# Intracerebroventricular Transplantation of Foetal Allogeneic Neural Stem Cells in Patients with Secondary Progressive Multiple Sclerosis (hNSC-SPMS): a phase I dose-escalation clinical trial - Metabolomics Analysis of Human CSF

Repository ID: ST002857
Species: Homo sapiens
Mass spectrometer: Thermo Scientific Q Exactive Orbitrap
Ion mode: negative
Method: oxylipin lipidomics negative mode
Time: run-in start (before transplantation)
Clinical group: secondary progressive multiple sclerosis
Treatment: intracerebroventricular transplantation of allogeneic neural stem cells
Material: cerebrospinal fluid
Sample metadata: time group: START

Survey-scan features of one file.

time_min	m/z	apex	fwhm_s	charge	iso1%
1.89	255.088	6.0e4	4	-	-
1.89	202.098	5.6e4	67	-	-
1.89	219.125	4.0e4	62	-	-
1.89	147.957	3.8e4	84	-	-
1.89	212.094	2.6e4	16	-	-
1.89	136.931	2.3e4	40	-	-
1.89	213.025	2.3e4	6	-	-
1.90	205.109	1.0e5	63	-	-
1.91	117.927	3.1e5	151	-	-
1.91	146.960	1.7e5	80	-	-
1.91	196.971	2.2e4	12	-	-
1.91	287.151	2.2e4	38	-	-
1.91	270.136	2.2e4	6	-	-
1.91	192.928	7.5e4	77	-	-
1.91	144.922	5.1e4	110	-	-
1.91	397.889	2.3e4	16	-	-
1.91	174.887	2.1e4	25	-	-
1.92	114.933	9.4e4	149	-	-
1.92	187.941	2.7e4	88	-	-
1.93	275.152	2.7e4	59	-	-
1.93	250.156	2.4e4	9	-	-
1.93	243.018	6.4e4	3	-	-
1.94	225.074	4.2e4	7	-	-
1.94	118.965	2.8e4	61	-	-
1.94	174.863	2.8e4	27	-	-
1.94	118.932	2.6e4	71	-	-
1.94	152.967	2.3e4	2	-	-
1.94	157.086	2.5e5	7	1	9
1.94	200.129	8.5e4	4	-	-
1.94	155.071	3.2e4	92	-	-
1.95	323.885	2.3e4	21	-	-
1.96	261.135	5.1e4	26	-	-
1.96	316.948	2.1e4	15	-	-
1.98	327.923	2.1e4	6	-	-
2.00	179.034	2.3e4	2	-	-
2.00	141.055	2.6e4	89	-	-
2.01	154.995	2.5e4	77	-	-
2.02	155.107	3.2e4	22	-	-
2.03	273.098	4.2e4	24	-	-
2.03	178.993	2.1e4	15	-	-
2.04	288.089	2.6e4	2	-	-
2.05	171.019	3.2e4	147	-	-
2.06	292.073	2.5e4	2	-	-
2.06	118.926	8.2e4	13	-	-
2.06	144.045	2.9e4	66	-	-
2.06	143.034	2.1e4	74	-	-
2.07	297.135	4.5e4	8	-	-
2.07	343.140	3.2e4	7	-	-
2.07	224.093	3.0e4	20	-	-
2.07	212.129	2.7e4	13	-	-
2.08	165.019	4.6e4	42	-	-
2.08	273.135	3.1e4	44	-	-
2.09	256.156	3.4e4	4	-	-
2.09	171.946	2.2e4	60	-	-
2.10	226.997	3.5e4	76	-	-
2.10	276.078	2.2e4	2	-	-
2.11	372.066	2.1e4	87	-	-
2.12	187.097	2.6e5	15	-	-
2.12	249.978	1.2e5	9	-	-
2.12	315.145	2.6e4	22	-	-
2.12	236.912	2.1e4	9	-	-
2.13	226.966	2.1e4	14	-	-
2.13	327.145	2.0e4	16	-	-
2.14	143.070	9.7e4	150	-	-
2.14	355.988	9.5e4	5	1	19
2.14	310.963	6.5e4	5	-	-
2.14	359.946	6.0e4	6	-	-
2.14	289.906	4.3e4	5	-	-
2.14	258.171	3.7e4	4	-	-
2.14	345.959	2.4e4	5	-	-
2.14	313.130	2.3e4	16	-	-
2.15	307.984	1.4e5	5	-	-
2.15	451.988	9.2e4	3	1	31
2.15	345.156	6.8e4	5	-	-
2.15	254.937	5.0e4	5	-	-
2.15	223.974	4.7e4	4	-	-
2.15	216.124	3.7e4	147	-	-
2.15	291.903	3.1e4	5	-	-
2.15	279.031	2.9e4	4	-	-
2.15	265.966	2.8e4	4	-	-
2.15	432.963	2.7e4	4	-	-
2.15	167.071	2.2e4	52	-	-
2.16	264.966	2.3e5	5	-	-
2.16	382.005	1.0e5	3	1	21
2.16	310.931	8.1e4	5	-	-
2.16	419.978	5.9e4	3	-	-
2.16	227.093	5.2e4	27	-	-
2.16	407.984	5.0e4	3	-	-
2.16	308.931	4.6e4	3	-	-
2.16	304.933	4.2e4	3	-	-
2.16	169.086	3.8e4	57	-	-
2.16	166.087	3.2e4	143	-	-
2.16	421.975	2.6e4	3	-	-
2.16	301.130	2.2e4	13	-	-
2.16	301.006	2.1e4	7	-	-
2.16	427.990	2.0e4	2	-	-
2.16	255.011	2.1e5	5	-	-
2.16	211.046	1.9e5	4	-	-
2.16	307.948	1.2e5	5	-	-
2.16	220.976	7.5e4	5	-	-
2.16	253.015	7.1e4	5	-	-
2.16	267.964	5.5e4	4	-	-
2.16	227.016	5.5e4	4	-	-
2.16	355.047	5.0e4	3	-	-
2.16	375.054	4.4e4	3	-	-
2.16	307.932	4.0e4	3	-	-
2.16	499.950	3.0e4	4	-	-
2.16	496.015	2.8e4	2	-	-
2.16	306.931	2.6e4	3	-	-
2.16	312.934	2.2e4	3	-	-
2.16	441.959	2.1e4	2	-	-
2.16	267.124	2.0e4	8	-	-
2.17	431.962	1.5e5	5	-	-
2.17	281.010	1.4e5	5	-	-
2.17	243.124	7.7e4	13	-	-
2.17	247.963	6.5e4	5	-	-
2.17	465.110	5.9e4	149	-	-
2.17	301.932	5.4e4	5	-	-
2.17	278.995	5.2e4	4	-	-
2.17	241.108	4.3e4	36	-	-
2.17	307.969	3.7e4	6	-	-
2.17	197.081	3.0e4	18	-	-
2.17	229.011	2.6e4	5	-	-
2.17	305.969	2.4e4	3	-	-
2.17	381.026	2.3e4	4	-	-
2.17	315.920	2.2e4	3	-	-
2.17	272.974	2.2e4	5	-	-
2.17	326.926	2.2e4	4	-	-
2.18	299.935	1.5e5	5	-	-
2.18	225.113	4.0e4	20	-	-
2.18	311.960	4.0e4	5	-	-
2.18	137.023	3.9e4	40	-	-
2.18	349.917	2.7e4	6	-	-
2.18	285.135	2.5e4	23	-	-
2.18	335.889	2.4e4	5	-	-
2.18	315.929	2.0e4	5	-	-
2.18	541.266	1.3e5	3	1	32
2.18	281.969	6.4e4	7	-	-
2.18	322.000	3.4e4	6	-	-
2.19	271.119	3.2e4	34	-	-
2.21	407.208	3.5e4	2	-	-
2.21	422.071	3.1e4	2	-	-
2.21	348.034	3.0e4	3	-	-
2.22	211.097	4.4e4	20	-	-
2.22	153.091	4.0e4	17	-	-
2.22	185.100	3.3e4	2	-	-
2.22	327.975	2.1e4	3	-	-
2.22	275.151	3.7e4	5	-	-
2.22	167.107	2.4e4	13	-	-
2.22	181.086	2.2e4	34	-	-
2.24	213.113	5.9e4	22	-	-
2.24	168.989	2.8e4	15	-	-
2.24	329.161	2.4e4	26	-	-
2.24	269.140	2.4e4	29	-	-
2.24	283.119	2.1e4	21	-	-
2.24	257.103	5.1e4	21	-	-
2.24	282.133	4.3e4	3	-	-
2.24	153.006	3.6e4	3	-	-
2.24	299.150	3.1e4	31	-	-
2.24	149.060	2.4e4	33	-	-
2.24	113.060	2.0e4	19	-	-
2.25	539.250	1.7e5	3	1	29
2.25	371.066	6.9e4	150	-	-
2.25	197.118	3.0e4	17	-	-
2.25	185.042	2.8e4	62	-	-
2.25	371.171	2.3e4	12	-	-
2.25	277.016	2.1e5	3	-	-
2.25	242.038	1.8e5	3	-	-
2.25	535.997	1.7e5	2	1	44
2.25	226.006	1.6e5	3	-	-
2.25	329.927	1.6e5	3	-	-
2.25	287.045	1.4e5	3	-	-
2.25	243.036	1.3e5	3	-	-
2.25	227.004	1.3e5	3	-	-
2.25	343.962	8.8e4	3	-	-
2.25	485.978	8.5e4	3	-	-
2.25	331.924	8.2e4	3	-	-
2.25	291.016	7.2e4	2	-	-
2.25	311.003	7.2e4	3	-	-
2.25	168.029	6.2e4	3	-	-
2.25	309.014	5.9e4	3	-	-
2.25	340.965	5.1e4	3	-	-
2.25	459.999	4.2e4	2	-	-
2.25	658.159	4.0e4	101	1	40
2.25	285.004	4.0e4	2	-	-
2.25	331.071	3.8e4	3	-	-
2.25	298.954	3.7e4	3	-	-
2.25	333.933	3.7e4	2	-	-
2.25	367.901	3.7e4	3	-	-
2.25	573.109	3.6e4	94	-	-
2.25	255.124	3.2e4	33	-	-
2.25	335.961	3.1e4	9	-	-
2.25	278.015	3.0e4	2	-	-
2.25	344.961	3.0e4	2	-	-
2.25	330.926	3.0e4	3	-	-
2.25	297.956	2.7e4	2	-	-
2.25	341.161	2.0e4	14	-	-
2.26	339.956	1.9e5	3	1	12
2.26	279.013	8.6e4	3	-	-
2.26	222.678	7.1e4	2	-	-
